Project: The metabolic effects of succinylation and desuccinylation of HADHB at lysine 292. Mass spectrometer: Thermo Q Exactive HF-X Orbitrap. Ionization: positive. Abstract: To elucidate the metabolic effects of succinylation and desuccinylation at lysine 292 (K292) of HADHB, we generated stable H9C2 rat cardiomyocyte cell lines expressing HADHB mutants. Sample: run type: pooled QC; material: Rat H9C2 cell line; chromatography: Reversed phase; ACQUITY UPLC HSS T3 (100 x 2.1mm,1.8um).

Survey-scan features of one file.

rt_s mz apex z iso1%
44 688.561 9.4e6 - -
44 452.742 9.0e6 - -
44 544.618 6.9e6 - -
44 692.550 6.9e6 - -
44 552.606 6.5e6 - -
44 746.523 6.5e6 - -
44 264.015 5.7e6 - -
44 682.501 5.6e6 - -
44 646.575 5.5e6 - -
44 588.614 5.5e6 - -
44 648.573 5.5e6 - -
44 590.610 4.9e6 - -
44 474.692 4.8e6 - -
44 532.648 4.8e6 - -
44 704.535 4.7e6 - -
44 778.448 4.6e6 - -
44 202.857 4.0e6 - -
44 410.758 3.9e6 - -
44 764.489 3.7e6 - -
44 276.836 3.6e6 - -
44 181.930 3.5e6 - -
44 450.712 3.0e6 - -
44 862.436 2.9e6 - -
44 392.753 2.8e6 - -
44 898.362 2.6e6 - -
45 386.715 9.7e6 - -
45 450.666 9.5e6 - -
45 566.582 9.3e6 - -
45 494.647 9.0e6 - -
45 508.627 8.8e6 - -
45 666.525 8.7e6 - -
45 782.439 8.7e6 - -
45 622.547 8.6e6 - -
45 436.688 8.3e6 - -
45 216.833 8.2e6 - -
45 444.672 8.1e6 - -
45 392.706 8.0e6 - -
45 562.585 7.6e6 - -
45 780.446 7.0e6 - -
45 624.536 6.6e6 - -
45 334.748 6.3e6 - -
45 179.933 6.2e6 - -
45 662.530 5.9e6 - -
45 620.541 5.8e6 - -
45 510.701 5.7e6 - -
45 610.567 5.5e6 - -
45 798.411 5.4e6 - -
45 114.894 5.1e6 - -
45 796.416 5.1e6 - -
45 680.504 5.1e6 - -
45 378.730 5.0e6 - -
45 510.620 4.7e6 - -
45 706.526 4.6e6 - -
45 276.788 4.6e6 - -
45 684.496 4.5e6 - -
45 412.757 4.5e6 - -
45 502.632 4.4e6 - -
45 288.768 4.4e6 - -
45 586.630 4.2e6 - -
45 786.435 4.0e6 - -
45 626.532 4.0e6 - -
45 528.675 4.0e6 - -
45 678.508 4.0e6 - -
45 404.686 3.9e6 - -
45 462.643 3.4e6 - -
45 452.661 3.4e6 - -
45 762.497 3.4e6 - -
45 464.642 3.3e6 - -
45 612.556 3.2e6 - -
45 468.717 2.9e6 - -
45 560.592 2.8e6 - -
45 522.600 2.8e6 - -
45 568.665 2.8e6 - -
45 320.770 2.8e6 - -
45 286.772 2.7e6 - -
45 702.541 2.6e6 - -
45 882.406 2.3e6 - -
45 938.370 2.2e6 - -
45 346.727 2.1e6 - -
45 765.511 1.9e6 - -
45 266.011 1.8e6 - -
45 438.684 1.8e6 - -
45 158.875 1.7e6 - -
45 336.792 1.6e6 - -
45 341.028 7.1e6 - -
45 156.877 6.8e6 - -
45 784.439 6.7e6 - -
45 280.093 6.4e6 - -
45 398.987 6.3e6 - -
45 299.043 5.9e6 - -
45 530.651 5.7e6 - -
45 458.943 5.7e6 - -
45 456.944 5.1e6 - -
45 285.996 5.1e6 - -
45 724.481 4.4e6 - -
45 574.859 4.4e6 - -
45 377.005 3.9e6 - -
45 568.579 3.8e6 - -
45 227.944 3.8e6 - -
45 447.839 3.6e6 - -
45 285.903 3.4e6 - -
45 156.964 3.3e6 - -
45 516.902 3.2e6 - -
45 343.861 3.2e6 - -
45 332.797 2.8e6 - -
45 389.881 2.8e6 - -
45 100.917 2.8e6 - -
45 343.026 2.7e6 - -
45 592.607 2.6e6 - -
45 302.115 2.4e6 - -
45 379.002 2.3e6 - -
45 880.397 2.3e6 - -
45 514.901 2.1e6 - -
45 288.058 2.1e6 - -
45 494.687 1.7e6 - -
45 584.635 1.3e6 - -
46 214.006 9.5e6 - -
46 219.026 6.6e6 - -
46 329.923 4.7e6 - -
46 400.984 4.4e6 - -
46 221.988 3.9e6 - -
46 249.983 3.8e6 - -
46 350.987 3.4e6 - -
46 445.842 3.2e6 - -
46 331.920 3.2e6 - -
46 337.905 3.1e6 - -
46 334.794 3.0e6 - -
46 178.945 2.8e6 - -
46 279.947 2.8e6 - -
46 505.799 2.7e6 - -
46 142.048 2.7e6 - -
46 318.970 2.6e6 - -
46 507.795 2.3e6 - -
46 287.900 2.3e6 - -
46 248.999 2.2e6 - -
46 403.028 2.2e6 - -
46 403.818 2.0e6 - -
46 287.938 1.9e6 - -
46 175.119 1.9e6 - -
46 333.965 1.8e6 - -
46 378.925 1.7e6 - -
46 452.711 1.6e6 - -
46 403.910 1.5e6 - -
47 114.066 1.0e7 - -
47 176.041 8.2e6 - -
47 265.112 6.0e6 - -
47 170.033 5.9e6 - -
47 273.962 3.5e6 - -
47 244.079 3.2e6 - -
47 387.883 3.0e6 - -
47 320.966 3.0e6 - -
47 152.032 2.3e6 - -
47 207.972 2.2e6 - -
47 216.881 1.7e6 - -
48 330.073 1.0e7 - -
48 132.987 9.6e6 - -
48 197.041 8.4e6 - -
48 217.068 7.6e6 - -
48 352.055 7.6e6 - -
48 374.038 7.5e6 - -
48 86.097 7.2e6 - -
48 231.972 6.8e6 - -
48 182.081 6.3e6 - -
48 156.063 4.7e6 - -
48 150.059 3.2e6 - -
48 220.009 2.3e6 - -
48 308.091 2.3e6 - -
48 115.037 1.8e6 - -
48 621.714 1.4e6 - -
48 340.822 1.0e7 - -
48 139.146 9.2e6 - -
48 282.909 7.8e6 - -
48 183.110 5.2e6 - -
48 352.801 4.8e6 - -
48 173.078 4.3e6 - -
48 256.017 3.7e6 - -
48 400.778 3.3e6 - -
48 214.024 3.2e6 - -
48 313.975 3.0e6 - -
48 298.835 3.0e6 - -
48 234.024 2.3e6 - -
48 159.028 1.6e6 - -
48 225.035 1.4e6 - -
49 444.878 8.6e6 - -
49 536.746 8.2e6 - -
49 296.839 7.8e6 - -
49 304.890 7.7e6 - -
49 476.789 7.6e6 - -
49 538.746 7.1e6 - -
49 422.824 6.8e6 - -
49 178.925 5.7e6 - -
49 408.959 5.4e6 - -
49 318.887 5.2e6 - -
49 596.693 4.7e6 - -
49 224.952 4.5e6 - -
49 364.866 4.1e6 - -
49 620.745 4.0e6 - -
49 676.700 3.7e6 - -
49 494.762 3.7e6 - -
49 524.877 3.6e6 - -
49 328.955 3.6e6 - -
49 434.803 3.3e6 - -
49 332.924 3.2e6 - -
49 678.700 3.2e6 - -
49 320.884 3.2e6 - -
49 326.874 3.0e6 - -
49 592.707 2.7e6 - -
49 93.141 2.6e6 - -
49 246.868 2.5e6 - -
49 433.003 2.5e6 - -
49 306.906 2.4e6 - -
49 794.612 2.0e6 - -
49 240.877 2.0e6 - -
49 284.859 1.8e6 - -
49 550.722 1.7e6 - -
49 261.130 1.7e6 - -
49 634.720 1.6e6 - -
50 120.966 1.0e7 - -
50 246.933 9.6e6 - -
50 442.876 9.2e6 - -
50 224.903 9.0e6 - -
50 202.970 8.9e6 - -
50 217.007 8.8e6 - -
50 274.964 8.3e6 - -
50 294.842 8.0e6 - -
50 502.831 7.7e6 - -
50 386.916 7.0e6 - -
50 299.010 6.8e6 - -
50 500.836 6.7e6 - -
50 480.781 6.3e6 - -
50 354.800 6.2e6 - -
50 594.703 6.2e6 - -
50 560.787 6.0e6 - -
50 596.701 5.6e6 - -
50 351.004 5.5e6 - -
50 466.919 5.4e6 - -
50 412.761 5.1e6 - -
50 262.924 5.1e6 - -
50 436.802 4.8e6 - -
50 376.845 4.7e6 - -
50 654.661 4.7e6 - -
50 618.748 4.7e6 - -
50 304.827 4.1e6 - -
50 150.977 4.1e6 - -
50 558.793 4.1e6 - -
50 534.748 4.1e6 - -
50 328.937 4.0e6 - -
50 310.875 4.0e6 - -
50 284.973 3.7e6 - -
50 712.615 3.4e6 - -
50 378.846 3.3e6 - -
50 504.823 3.2e6 - -
50 554.711 3.0e6 - -
50 252.917 2.9e6 - -
50 362.849 2.9e6 - -
50 414.755 2.8e6 - -
50 306.889 2.8e6 - -
50 426.793 2.8e6 - -
50 616.751 2.7e6 - -
50 492.762 2.4e6 - -
50 458.848 2.4e6 - -
50 612.669 2.4e6 - -
50 342.820 2.3e6 - -
50 334.920 2.2e6 - -
50 736.659 2.2e6 - -
50 356.967 2.1e6 - -
50 106.046 1.9e6 - -
50 450.838 1.9e6 - -
50 506.802 1.7e6 - -
51 192.961 6.2e6 - -
51 250.921 3.7e6 - -
51 276.961 3.0e6 - -
51 368.835 2.6e6 - -
51 710.617 2.5e6 - -
51 194.959 2.2e6 - -
51 610.672 2.2e6 - -
51 390.883 2.1e6 - -
51 180.922 2.0e6 - -
51 770.572 1.9e6 - -
51 576.682 1.8e6 - -
51 428.788 1.8e6 - -
51 366.839 1.6e6 - -
51 428.731 1.3e6 - -
51 398.782 8.5e6 - -
51 123.972 7.3e6 - -
51 456.740 6.8e6 - -
51 308.878 3.9e6 - -
51 484.748 2.6e6 - -
51 552.718 2.6e6 - -
51 542.708 2.1e6 - -
51 600.664 1.8e6 - -
51 182.902 1.5e6 - -
51 441.299 1.4e6 - -
51 486.749 1.3e6 - -
52 588.616 3.7e6 - -
52 864.423 2.8e6 - -
52 772.563 2.4e6 - -
52 650.563 2.3e6 - -
52 438.778 1.8e6 - -
52 416.731 1.7e6 - -
52 469.099 1.5e6 - -
52 360.787 1.5e6 - -
52 542.118 1.4e6 - -
52 75.045 1.4e6 - -
52 198.873 1.2e6 - -
53 458.716 8.9e6 - -
53 608.563 4.7e6 - -
53 79.990 3.7e6 - -
53 532.651 3.2e6 - -
53 356.797 2.5e6 - -
53 694.544 2.0e6 - -
53 450.712 1.8e6 - -
53 322.861 1.6e6 - -
53 682.501 1.4e6 - -
54 606.569 5.5e6 - -
54 664.527 3.5e6 - -
54 806.477 2.3e6 - -
54 345.859 2.3e6 - -
54 313.236 3.3e6 - -
54 201.089 2.6e6 - -
54 666.527 2.6e6 - -
54 552.606 2.6e6 - -
54 708.526 2.1e6 - -
54 804.489 1.8e6 - -
54 568.657 1.7e6 - -
55 188.176 3.2e6 - -
55 403.818 1.8e6 - -
55 374.038 1.4e6 - -
55 352.984 1.4e6 - -
55 181.083 1.3e6 - -
56 186.118 7.5e6 - -
56 197.079 2.2e6 - -
56 357.261 2.0e6 - -
56 251.126 1.8e6 - -
56 317.115 1.8e6 - -
56 309.204 1.7e6 - -
56 209.115 1.2e6 - -
56 200.175 1.1e6 - -
56 207.099 1.1e6 - -
57 466.919 7.7e6 - -
57 386.916 7.3e6 - -
57 328.954 5.7e6 - -
57 140.068 5.0e6 - -
57 302.115 4.4e6 - -
57 150.014 4.1e6 - -
57 189.135 3.7e6 - -
57 164.008 3.5e6 - -
57 180.147 2.8e6 - -
57 157.084 2.0e6 - -
57 104.071 9.4e6 - -
57 89.507 9.0e6 - -
57 82.538 7.1e6 - -
57 280.092 6.3e6 - -
57 90.527 5.7e6 - -
57 156.077 5.6e6 - -
57 307.652 5.6e6 - -
57 98.097 4.0e6 - -
57 198.085 4.0e6 - -
57 160.181 4.0e6 - -
57 115.123 4.0e6 - -
57 263.146 3.6e6 - -
57 165.051 3.4e6 - -
57 181.028 3.2e6 - -
57 204.056 2.9e6 - -
57 170.092 2.8e6 - -
57 156.063 2.3e6 - -
57 142.047 2.2e6 - -
57 175.119 2.0e6 - -
57 138.074 1.7e6 - -
57 237.146 1.7e6 - -
57 185.960 1.6e6 - -
57 171.099 1.6e6 - -
58 106.050 9.6e6 - -
58 76.040 9.1e6 - -
58 403.029 8.1e6 - -
58 93.602 7.1e6 - -
58 144.048 6.9e6 - -
58 176.103 6.4e6 - -
58 133.074 6.3e6 - -
58 85.089 5.3e6 - -
58 172.957 4.0e6 - -
58 162.112 2.9e6 - -
58 460.986 2.8e6 - -
58 127.123 2.5e6 - -
58 283.987 1.5e6 - -
58 464.090 1.3e6 - -
59 80.050 7.6e6 - -
59 170.042 4.5e6 - -
59 311.984 3.3e6 - -
59 333.963 3.0e6 - -
59 323.011 2.8e6 - -
59 453.923 1.3e6 - -
60 75.045 8.8e6 - -
60 320.865 7.3e6 - -
60 167.093 2.2e6 - -
60 290.001 1.7e6 - -
60 204.087 1.5e6 - -
60 432.694 1.3e6 - -
60 344.845 1.3e6 - -
60 436.781 1.3e6 - -
